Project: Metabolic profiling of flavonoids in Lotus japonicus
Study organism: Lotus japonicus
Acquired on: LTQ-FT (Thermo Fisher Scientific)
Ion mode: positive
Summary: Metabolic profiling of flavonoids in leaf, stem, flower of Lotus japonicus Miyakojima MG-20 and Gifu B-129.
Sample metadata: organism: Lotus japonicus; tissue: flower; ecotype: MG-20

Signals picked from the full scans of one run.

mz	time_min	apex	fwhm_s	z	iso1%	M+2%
1089.271	32.53	1.1e5	6	1	52	17
1073.375	32.53	4.8e4	13	-	-	-
249.206	32.53	3.4e4	6	-	-	-
1143.191	32.53	1.9e4	7	1	50	-
1028.208	32.53	1.6e4	6	2	114	-
232.551	32.55	1.1e5	9	2	19	-
487.085	32.55	1.0e5	13	1	28	-
631.247	32.55	4.2e4	8	-	-	-
967.155	32.55	3.3e4	9	1	54	-
484.076	32.55	2.9e4	10	2	59	-
597.156	32.55	2.6e4	12	-	-	-
266.232	32.55	2.5e4	7	-	-	-
810.388	32.56	7.7e4	3	-	-	-
492.065	32.56	5.4e4	3	-	-	-
983.117	32.57	7.4e4	9	1	51	19
716.124	32.57	4.9e4	9	2	84	-
991.112	32.57	3.2e4	8	1	55	47
946.225	32.57	3.1e4	9	-	-	-
1074.379	32.57	2.7e4	13	1	46	-
475.590	32.57	2.2e4	4	2	56	-
929.198	32.57	1.7e4	8	-	-	-
235.179	32.57	1.0e5	3	-	-	-
503.059	32.57	2.8e4	12	-	-	-
948.171	32.58	3.6e4	7	2	92	-
1140.609	32.61	1.8e4	3	-	-	-
271.188	32.61	2.5e4	13	-	-	-
857.271	32.67	2.7e4	11	1	61	-
937.164	32.69	2.6e4	7	-	-	-
1113.233	32.69	2.3e4	8	1	49	-
451.078	32.69	2.0e4	7	-	-	-
277.139	32.72	7.2e4	3	-	-	-
1104.702	32.73	2.4e4	5	-	-	-
266.232	32.74	2.4e4	8	-	-	-
314.078	32.74	2.3e4	13	-	-	-
250.208	32.75	2.4e4	3	-	-	-
1099.217	32.77	4.0e4	9	1	47	19
303.050	32.77	4.0e4	7	-	-	-
209.052	32.77	3.2e4	9	-	-	-
209.051	32.77	2.1e4	7	-	-	-
225.543	32.77	2.0e4	8	-	-	-
